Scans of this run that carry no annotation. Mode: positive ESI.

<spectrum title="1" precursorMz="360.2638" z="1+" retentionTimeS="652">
<x>231.226 175.207 157.114 131.110 131.098 130.088 129.080 123.095 121.075 119.096 117.099 117.077 115.063 107.095 105.080 95.066 95.059 93.090 93.079 91.082 91.064 83.058 81.089 81.079 79.086 79.072 79.063 70.049 69.095 69.081 67.063 57.054 57.041 55.063 55.026 53.047</x>
<ab>6.6 4.5 8.8 6.1 10.8 6.1 27.4 14.4 8.9 13.9 5.4 24.1 8.1 18.6 19.2 10.3 27.2 5.3 11.9 8.9 46.3 35.6 4.6 27.3 10.3 29.0 100.0 22.6 5.8 20.2 9.4 4.6 11.7 27.0 9.5 14.5</ab>
</spectrum>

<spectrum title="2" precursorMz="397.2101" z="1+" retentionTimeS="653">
<x>379.151 378.443 340.300 340.287 340.272 332.286 332.275 251.232 251.210 251.196 251.186 251.138 207.136 207.119 207.109 140.033 140.025 140.002 116.973 116.963</x>
<ab>3.0 3.9 2.5 6.8 12.1 2.7 5.8 5.4 2.1 5.4 8.3 100.0 12.3 29.4 56.7 2.3 4.6 32.4 3.3 7.5</ab>
</spectrum>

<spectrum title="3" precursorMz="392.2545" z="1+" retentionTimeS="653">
<x>329.686 120.010 115.071 115.064 107.121 107.095 105.106 105.098 105.078 97.034 95.079 95.059 84.048 84.036 84.030 83.075 83.065 83.059 81.085 81.079 79.063 77.047 75.053 71.073 71.057 68.034 67.088 67.078 67.071 67.063 57.075 57.065 57.059 57.042 55.067 55.062</x>
<ab>6.6 4.4 8.5 14.1 4.4 31.3 3.4 7.3 33.4 15.1 5.9 33.7 3.5 10.2 15.2 3.9 12.7 22.3 5.6 9.6 49.4 24.7 5.7 6.5 25.7 25.6 6.6 16.9 15.6 100.0 3.5 7.5 11.3 67.1 11.6 47.8</ab>
</spectrum>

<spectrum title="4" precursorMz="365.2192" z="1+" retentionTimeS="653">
<x>245.871 245.860 211.754 178.141 178.132 77.073 77.063 77.056 77.047</x>
<ab>4.3 5.0 6.5 18.8 32.5 5.7 18.9 38.5 100.0</ab>
</spectrum>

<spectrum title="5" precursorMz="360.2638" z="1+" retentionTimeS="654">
<x>141.087 141.079 133.117 133.110 119.097 109.116 109.110 109.076 107.095 107.060 105.108 105.100 105.079 95.058 94.107 94.087 91.083 91.073 91.064 83.067 83.058 82.048 79.081 79.070 79.063 69.093 69.078 69.053 69.042 67.086 67.063 57.051 57.042 55.069 55.062 53.045</x>
<ab>4.8 9.0 5.7 8.2 33.8 9.2 16.2 16.0 9.3 5.9 5.9 9.5 49.1 12.5 4.2 23.2 13.0 17.3 86.5 5.7 14.5 22.9 8.5 14.4 59.1 4.2 14.2 9.5 36.6 7.4 100.0 13.3 37.8 16.4 41.5 6.4</ab>
</spectrum>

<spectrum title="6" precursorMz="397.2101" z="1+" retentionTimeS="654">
<x>394.744 394.718 367.354 252.085 237.872 237.858 223.097 223.086 218.125 218.113 218.096 218.083 208.151 208.138 202.957</x>
<ab>9.6 24.9 11.0 6.1 5.1 11.6 7.3 16.7 10.1 18.2 43.6 100.0 8.7 20.4 8.7</ab>
</spectrum>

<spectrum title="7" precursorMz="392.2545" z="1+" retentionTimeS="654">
<x>370.059 354.033 280.305 280.294 260.845 220.208 109.129 109.110 95.099 95.091 81.080 67.098 67.084 67.078 67.062 65.095 65.082 65.073 65.064 65.047 55.069 55.062</x>
<ab>1.3 1.7 1.2 1.3 1.6 1.2 3.4 16.7 2.2 5.8 3.0 3.2 7.0 18.0 100.0 1.5 2.1 2.5 6.7 36.9 4.5 14.4</ab>
</spectrum>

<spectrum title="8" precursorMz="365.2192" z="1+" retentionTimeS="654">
<x>356.232 343.309 141.074 83.114 83.084 83.059 79.113 79.103 79.088 79.080 79.064 57.082 57.072 57.061 57.055 57.040 55.067 55.061</x>
<ab>7.0 3.5 6.4 2.2 4.8 51.5 3.6 5.3 14.5 19.6 97.0 2.6 8.1 8.3 17.2 100.0 13.5 28.7</ab>
</spectrum>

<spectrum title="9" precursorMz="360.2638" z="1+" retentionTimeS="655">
<x>270.897 270.878 159.890 129.082 125.106 105.080 95.116 95.094 91.084 91.073 91.062 84.083 84.067 83.095 83.084 83.058 81.088 81.079 81.043 79.102 79.095 79.081 79.069 79.064 77.056 77.048 70.065 70.059 70.049 67.087 67.070 67.063 57.041 55.070 55.062 53.047</x>
<ab>3.4 7.7 3.1 14.3 27.9 24.4 3.7 20.5 3.1 8.7 23.1 3.5 17.4 30.1 5.1 60.0 3.2 4.3 18.1 4.0 3.5 12.6 32.3 72.4 3.5 24.8 4.0 8.9 19.5 3.3 16.8 54.6 17.2 17.0 100.0 7.7</ab>
</spectrum>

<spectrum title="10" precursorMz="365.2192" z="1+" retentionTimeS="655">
<x>350.255 299.847 299.829 299.813 251.769 213.231 150.078 150.066</x>
<ab>2.8 2.0 10.7 20.0 3.5 100.0 7.4 11.7</ab>
</spectrum>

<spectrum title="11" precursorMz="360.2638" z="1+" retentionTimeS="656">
<x>221.166 143.095 133.109 110.001 109.144 109.131 109.110 105.079 95.112 95.104 95.096 95.076 95.066 95.058 91.065 83.056 81.106 81.096 81.087 81.079 81.050 81.042 79.062 77.063 77.048 71.057 67.069 67.063 57.074 57.062 57.055 57.041 55.072 55.062 55.042 55.029</x>
<ab>14.7 9.6 5.2 6.4 3.9 10.0 51.8 26.3 6.8 10.7 19.4 4.0 12.1 24.5 21.2 6.0 4.2 9.3 24.5 70.7 5.0 23.6 6.3 6.3 28.2 8.4 9.6 20.1 4.5 8.5 14.9 100.0 10.8 50.0 10.5 38.0</ab>
</spectrum>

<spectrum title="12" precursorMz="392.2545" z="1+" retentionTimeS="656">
<x>319.287 319.266 300.679 284.911 284.898 257.280 190.234 149.034 136.148 91.115 91.103 91.095 91.088 91.062 83.085 83.077 83.069 83.058 81.079 71.033 71.020 69.040 68.049 68.042 68.033 67.101 67.092 67.085 67.074 67.063 65.927 59.019 59.012 55.036 55.029 55.024</x>
<ab>1.3 3.7 2.2 1.4 1.5 2.3 2.3 1.8 6.7 3.5 3.2 3.6 6.7 100.0 2.0 4.6 11.3 28.5 2.2 1.0 4.8 5.2 1.0 2.6 7.7 2.0 3.6 3.1 12.6 83.5 1.7 1.1 4.2 1.7 4.7 11.6</ab>
</spectrum>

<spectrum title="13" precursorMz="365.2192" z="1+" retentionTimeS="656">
<x>289.130 207.123 207.109 119.050 119.041 119.032 119.020 93.065 93.057 93.038 55.081 55.075 55.068 55.063</x>
<ab>23.9 20.8 39.6 5.2 11.5 25.4 69.1 7.4 12.5 100.0 9.6 11.5 30.5 56.2</ab>
</spectrum>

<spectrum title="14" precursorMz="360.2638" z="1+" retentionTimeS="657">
<x>167.093 128.083 128.072 115.065 107.059 105.099 105.089 105.078 103.063 97.076 93.098 93.086 93.080 92.071 91.062 83.058 81.090 81.078 81.050 81.043 79.093 79.086 79.063 71.065 71.060 69.085 69.078 67.063 57.087 57.078 57.064 57.041 55.077 55.063 55.032 55.026</x>
<ab>12.7 6.5 12.7 6.3 19.2 7.5 14.4 41.3 15.4 11.6 6.1 20.4 32.9 5.6 58.7 8.1 5.9 16.3 7.3 14.7 5.6 7.6 65.3 7.2 11.6 6.1 13.1 100.0 10.5 18.8 6.4 86.1 10.9 71.9 10.5 22.6</ab>
</spectrum>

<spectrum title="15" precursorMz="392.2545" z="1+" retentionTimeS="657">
<x>379.162 352.821 335.208 315.118 305.265 294.074 244.153 203.177 203.165 190.867 133.111 133.091 133.077 125.076 125.069 81.103 81.079 79.101 79.094 79.088 79.063 65.062 65.047 57.043</x>
<ab>3.5 2.8 2.6 5.9 4.0 4.0 3.6 1.8 5.3 1.5 2.2 3.2 6.8 11.0 17.8 1.8 22.4 1.9 6.4 10.4 100.0 3.1 23.7 24.6</ab>
</spectrum>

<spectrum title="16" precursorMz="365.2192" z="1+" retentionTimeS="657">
<x>250.080 243.127 227.830 172.180 172.143 172.128 172.100 95.079 95.058 82.064 82.027 82.018 82.010 79.102 79.083 79.074 79.064 67.071 67.062</x>
<ab>10.3 14.2 3.8 3.6 6.0 16.1 77.7 8.7 60.2 4.4 20.2 55.9 100.0 5.1 11.0 35.1 78.3 8.7 20.3</ab>
</spectrum>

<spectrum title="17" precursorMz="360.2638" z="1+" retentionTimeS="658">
<x>131.096 121.109 121.076 119.103 119.092 107.095 105.100 105.090 105.079 97.074 95.103 95.095 93.095 93.078 91.072 91.064 85.037 83.068 83.059 81.096 81.079 79.067 79.063 77.065 77.056 77.047 69.050 69.042 67.063 59.057 57.042 55.085 55.077 55.070 55.063 55.026</x>
<ab>36.2 21.3 16.2 7.5 15.8 23.3 8.9 13.6 80.0 19.3 8.3 15.6 8.9 34.3 12.8 100.0 12.4 8.0 16.7 8.4 36.8 13.9 37.1 9.0 8.8 53.3 5.3 12.5 23.8 18.2 22.6 6.6 14.4 26.6 80.5 36.0</ab>
</spectrum>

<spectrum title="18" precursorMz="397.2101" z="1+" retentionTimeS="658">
<x>275.934 275.923 253.203 253.179 253.147 253.133 176.039 152.088 152.063 152.051 152.023 151.999</x>
<ab>14.0 25.6 3.8 6.2 38.5 78.5 4.6 2.9 3.1 6.8 19.0 100.0</ab>
</spectrum>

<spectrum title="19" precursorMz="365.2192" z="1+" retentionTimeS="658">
<x>289.742 127.961 98.886 98.877 91.991 81.110 81.098 81.080 71.879 67.086 67.070 67.065</x>
<ab>13.7 14.7 7.8 25.1 17.3 5.2 17.5 100.0 17.4 4.4 22.8 54.3</ab>
</spectrum>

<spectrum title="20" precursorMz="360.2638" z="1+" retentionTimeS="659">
<x>265.945 173.013 168.835 138.116 123.088 119.116 119.096 109.112 107.067 107.058 103.062 93.111 93.079 91.073 91.063 81.104 81.097 81.087 81.080 81.054 81.044 79.064 77.053 77.047 71.096 71.086 71.079 71.058 70.050 69.080 69.044 67.085 67.068 67.063 57.042 55.062</x>
<ab>9.9 6.4 5.9 11.7 16.2 7.2 35.5 10.9 12.2 20.5 23.6 4.7 61.4 16.1 55.8 5.3 8.4 24.7 42.3 5.4 12.7 7.2 8.6 16.4 4.5 5.5 8.9 88.7 19.4 10.0 12.4 4.6 27.7 100.0 27.7 29.8</ab>
</spectrum>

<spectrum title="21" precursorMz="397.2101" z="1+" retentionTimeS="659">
<x>385.901 385.860 329.748 280.824 264.302 151.088 151.080 55.076 55.061</x>
<ab>2.7 19.4 5.4 6.5 33.9 9.1 21.5 13.8 100.0</ab>
</spectrum>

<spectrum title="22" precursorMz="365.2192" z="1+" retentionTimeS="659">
<x>341.282 341.269 341.249 309.380 168.176 168.160 105.124 105.117 105.108 105.080 103.136 95.055 95.048 95.041 95.022 83.081 83.075 83.067 83.059</x>
<ab>3.6 3.7 14.3 3.7 3.7 9.2 6.3 5.6 9.2 100.0 32.9 5.5 6.4 12.1 53.6 7.4 14.7 27.8 62.1</ab>
</spectrum>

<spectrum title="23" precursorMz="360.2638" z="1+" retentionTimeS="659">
<x>130.088 128.067 119.107 119.094 117.082 107.093 105.078 104.077 104.070 97.081 97.074 95.113 95.104 95.095 93.079 91.085 91.072 91.064 85.075 81.079 81.049 81.042 79.064 69.078 69.049 69.041 68.058 67.061 66.061 66.056 65.047 55.077 55.069 55.062 55.031 55.025</x>
<ab>20.6 15.0 7.0 14.8 13.3 22.9 6.8 11.2 19.7 12.3 24.2 6.5 14.1 30.7 64.2 9.0 25.6 87.1 10.7 10.0 13.2 22.8 27.1 40.4 5.2 11.9 12.2 9.8 10.9 22.7 6.9 20.7 47.4 100.0 6.9 27.8</ab>
</spectrum>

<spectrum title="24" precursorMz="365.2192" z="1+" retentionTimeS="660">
<x>336.123 336.104 318.080 282.143 207.109 83.097 81.097 81.073 81.044 71.078 71.071 71.058 55.085 55.063</x>
<ab>2.9 6.3 4.1 6.4 40.0 42.7 4.1 6.5 100.0 7.5 13.9 53.0 6.6 52.2</ab>
</spectrum>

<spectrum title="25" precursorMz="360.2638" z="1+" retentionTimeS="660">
<x>133.112 131.126 131.094 128.081 128.073 121.108 115.072 115.063 105.089 105.080 97.074 94.089 93.094 93.078 91.105 91.094 91.083 91.073 91.063 83.066 83.059 81.931 81.079 81.043 79.090 79.063 77.048 69.078 67.062 61.057 61.037 57.047 57.041 55.085 55.067 55.062</x>
<ab>12.5 5.4 30.2 5.1 10.6 4.5 4.8 9.9 6.7 23.9 22.6 5.9 6.5 26.6 3.6 5.0 12.0 14.1 94.6 6.7 10.5 5.5 12.8 13.6 4.0 86.3 17.7 9.5 23.7 3.2 24.5 9.6 18.0 5.4 18.5 100.0</ab>
</spectrum>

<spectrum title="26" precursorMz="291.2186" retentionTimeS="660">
<x>192.136 171.152 171.142 171.126 132.102 132.067 119.120 119.094 107.075 107.065 107.057 105.142 105.134 105.116 105.091 105.080 95.129 95.121 95.112 95.094 91.097 91.072 91.063 86.973 81.083 79.101 79.095 79.085 79.062 71.057 55.066 55.061 53.071 53.064 53.055 53.046</x>
<ab>7.3 3.7 5.5 19.0 2.4 35.2 1.8 17.6 6.5 15.3 28.0 1.8 2.2 2.7 22.8 51.8 5.0 6.1 10.7 54.2 1.8 10.4 49.1 2.7 2.1 2.8 5.2 8.9 100.0 35.7 3.0 4.3 1.9 5.0 14.1 35.0</ab>
</spectrum>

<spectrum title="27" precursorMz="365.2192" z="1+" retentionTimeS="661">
<x>313.872 256.711 237.938 191.071 191.052 191.043 188.781 93.112 93.102 93.088 93.078 79.080 79.062 77.070 77.065 77.057 77.048 69.102 69.078</x>
<ab>8.5 3.9 6.4 7.2 25.5 53.8 7.8 5.1 5.7 29.5 58.3 18.6 100.0 8.0 11.4 39.3 83.6 4.3 66.6</ab>
</spectrum>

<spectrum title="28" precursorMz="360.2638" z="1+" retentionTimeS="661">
<x>151.898 133.110 129.089 129.079 125.105 105.090 105.079 97.053 97.044 97.036 95.100 95.094 93.097 93.077 91.088 91.070 91.063 83.065 83.059 81.089 81.078 79.087 79.081 79.063 77.046 70.088 70.080 69.048 69.040 67.063 65.049 65.045 57.049 57.042 55.062 53.046</x>
<ab>11.5 33.1 12.0 21.5 22.1 9.6 58.3 6.6 17.0 33.1 14.4 26.6 15.2 80.3 7.5 24.6 82.4 6.9 12.0 7.0 49.0 9.8 13.5 100.0 24.9 7.6 18.5 19.6 42.0 47.5 9.1 13.5 24.2 39.5 25.7 7.0</ab>
</spectrum>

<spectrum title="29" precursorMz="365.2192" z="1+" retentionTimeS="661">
<x>317.341 317.328 273.258 194.114 194.102 109.149 109.141 109.132 109.122 109.111 81.111 81.103 81.097 81.079 79.080 79.063 55.075 55.062</x>
<ab>3.1 6.7 7.7 3.1 15.2 6.2 10.3 21.4 39.5 100.0 2.5 4.6 8.1 54.9 5.7 39.2 17.4 83.8</ab>
</spectrum>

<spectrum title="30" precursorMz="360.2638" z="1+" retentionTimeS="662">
<x>155.093 145.119 145.109 133.117 133.110 119.095 117.079 109.085 109.072 107.114 107.094 105.099 105.086 105.079 103.064 95.102 95.093 95.059 93.079 91.080 91.063 83.112 83.101 83.094 81.084 81.078 81.043 79.071 79.063 71.057 67.062 57.041 56.070 55.031 55.026 53.046</x>
<ab>14.5 9.0 18.4 7.7 15.5 32.3 17.8 10.7 46.7 10.3 53.5 7.5 15.1 42.2 9.6 12.1 22.8 27.7 30.0 16.6 100.0 13.7 17.6 70.2 11.6 90.6 15.4 12.8 58.4 13.1 33.4 27.3 11.3 15.9 32.9 18.7</ab>
</spectrum>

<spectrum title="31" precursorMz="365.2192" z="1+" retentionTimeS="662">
<x>262.892 262.879 245.814 245.801 172.147 172.101 105.115 105.101 105.085 105.080 54.903 54.894</x>
<ab>29.3 47.8 4.7 18.9 4.8 100.0 6.7 17.3 59.1 85.7 4.1 14.1</ab>
</spectrum>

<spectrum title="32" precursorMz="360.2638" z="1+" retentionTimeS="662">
<x>227.027 149.080 149.071 143.093 134.118 131.095 121.082 121.073 119.096 117.087 117.079 111.096 111.089 109.076 108.907 105.082 105.077 103.070 103.060 97.037 95.096 95.060 93.098 93.080 91.084 91.074 91.064 81.079 80.071 79.063 71.058 67.062 57.060 57.042 55.070 55.063</x>
<ab>4.0 7.8 15.1 6.5 14.0 9.2 4.3 10.5 7.8 3.6 7.1 4.6 7.5 10.4 5.4 6.7 5.8 6.4 13.5 5.7 20.1 16.9 4.9 30.2 5.5 5.5 30.4 30.4 5.6 100.0 4.0 19.3 4.9 36.1 13.6 84.1</ab>
</spectrum>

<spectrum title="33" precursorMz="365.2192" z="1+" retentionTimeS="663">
<x>330.864 330.845 137.989 137.981 107.125 107.113 107.096 55.066 55.061</x>
<ab>3.5 12.4 13.5 21.6 4.1 13.3 57.9 37.7 100.0</ab>
</spectrum>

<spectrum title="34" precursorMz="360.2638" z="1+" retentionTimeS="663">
<x>145.123 145.109 142.099 142.088 133.123 133.110 131.094 121.111 121.074 113.074 113.067 105.079 95.113 95.094 91.082 91.063 83.093 82.052 81.104 81.086 81.077 80.045 79.063 77.046 71.058 68.034 67.085 67.078 67.062 57.054 57.041 55.086 55.073 55.062 55.033 55.026</x>
<ab>8.0 23.0 11.8 23.8 7.9 22.7 7.8 10.1 16.8 10.6 14.8 24.6 7.4 33.9 5.5 33.8 23.0 39.3 5.5 14.7 85.5 5.4 83.1 62.1 47.4 31.5 9.2 13.1 100.0 6.2 30.9 5.7 25.0 97.7 6.3 19.0</ab>
</spectrum>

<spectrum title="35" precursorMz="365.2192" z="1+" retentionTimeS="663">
<x>346.023 346.009 321.252 276.345 276.335 229.220 135.927 109.065 109.058 91.063 83.084 83.076 83.059</x>
<ab>6.5 21.1 9.3 6.5 8.7 14.8 7.9 13.0 21.4 100.0 5.9 17.4 82.3</ab>
</spectrum>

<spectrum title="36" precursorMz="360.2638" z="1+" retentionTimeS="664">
<x>131.118 131.097 121.111 119.094 107.122 107.095 105.080 103.082 103.065 97.081 97.073 96.080 96.064 95.094 93.080 91.074 91.063 83.079 83.066 83.059 81.084 81.079 79.088 79.070 79.062 71.023 69.094 69.085 69.079 69.043 67.068 67.062 57.042 55.076 55.062 55.025</x>
<ab>8.0 37.7 7.3 77.1 5.1 46.1 66.9 4.4 24.0 10.3 21.6 5.7 23.9 11.0 45.0 9.0 47.6 7.6 11.8 49.1 16.9 41.0 7.7 18.2 100.0 10.7 7.1 7.5 32.9 56.5 11.2 28.1 10.6 10.1 63.3 12.8</ab>
</spectrum>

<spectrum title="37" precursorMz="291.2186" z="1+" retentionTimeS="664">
<x>212.773 199.182 176.214 176.206 131.125 131.115 131.107 131.096 121.095 121.086 121.077 117.108 117.098 117.078 107.086 107.077 107.058 105.093 105.083 91.973 91.080 91.064 79.090 79.082 79.074 69.086 69.079 67.079 67.064 57.086 57.080 57.074 57.069 57.062 57.041 55.062</x>
<ab>15.5 4.8 3.6 10.3 3.6 4.7 15.9 34.1 3.0 7.1 11.0 4.0 9.9 57.7 3.6 4.1 30.9 6.5 13.4 18.2 4.3 25.9 6.7 23.9 43.0 3.6 11.9 8.2 41.1 3.7 3.9 7.2 8.3 9.4 100.0 34.9</ab>
</spectrum>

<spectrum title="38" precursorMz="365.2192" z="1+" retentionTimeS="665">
<x>240.241 104.096 104.084 104.078 101.129 93.993 85.044 85.037 81.079 57.044</x>
<ab>6.7 4.5 16.1 30.9 7.9 35.6 48.8 100.0 29.3 11.8</ab>
</spectrum>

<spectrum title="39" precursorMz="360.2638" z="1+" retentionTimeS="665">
<x>213.857 187.119 155.094 133.112 132.102 129.086 129.078 117.080 107.070 107.061 95.077 95.058 91.090 91.070 91.063 83.059 81.090 81.080 81.053 81.043 79.092 79.086 79.070 79.062 71.064 71.059 69.045 69.041 68.072 68.044 68.036 67.071 67.064 57.042 55.062 55.025</x>
<ab>6.2 4.9 19.2 13.4 20.2 12.2 21.7 25.8 5.3 14.7 5.2 39.6 7.0 49.3 100.0 17.5 14.7 36.4 7.4 17.6 5.5 6.8 11.7 87.2 9.7 20.8 7.4 8.8 14.1 6.3 13.0 7.9 19.0 36.5 34.6 24.4</ab>
</spectrum>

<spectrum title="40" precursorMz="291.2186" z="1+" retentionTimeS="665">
<x>286.134 286.123 236.080 201.139 157.119 157.110 109.136 109.128 109.109 107.103 107.095 107.077 107.058 105.126 105.113 105.101 105.080 94.128 94.117 94.104 94.087 91.093 91.084 91.064 79.079 79.063 77.057 77.047 65.082 65.070 65.064 65.048 55.062</x>
<ab>4.1 6.7 4.6 3.6 6.0 10.6 2.4 5.0 27.8 1.9 2.7 8.3 45.9 2.4 2.9 10.6 48.4 5.8 8.4 22.5 62.0 2.2 2.9 36.9 4.8 31.5 5.3 18.7 1.9 4.4 5.8 33.2 100.0</ab>
</spectrum>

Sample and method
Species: Euphorbia pithyusa ssp. cupanii
Acquired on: 6520 Quadrupole Time-of-Flight LC/MS
Preparation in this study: Extract of aerial parts and chromatographic fractions analysed by untargeted LC-MS/MS on an Agilent 6520 Q-TOF.
Material: aerial parts
Study: Euphorbia pithyusa ssp. cupanii (plant) extract and fractions
Tags: Euphorbia | plant
Accession: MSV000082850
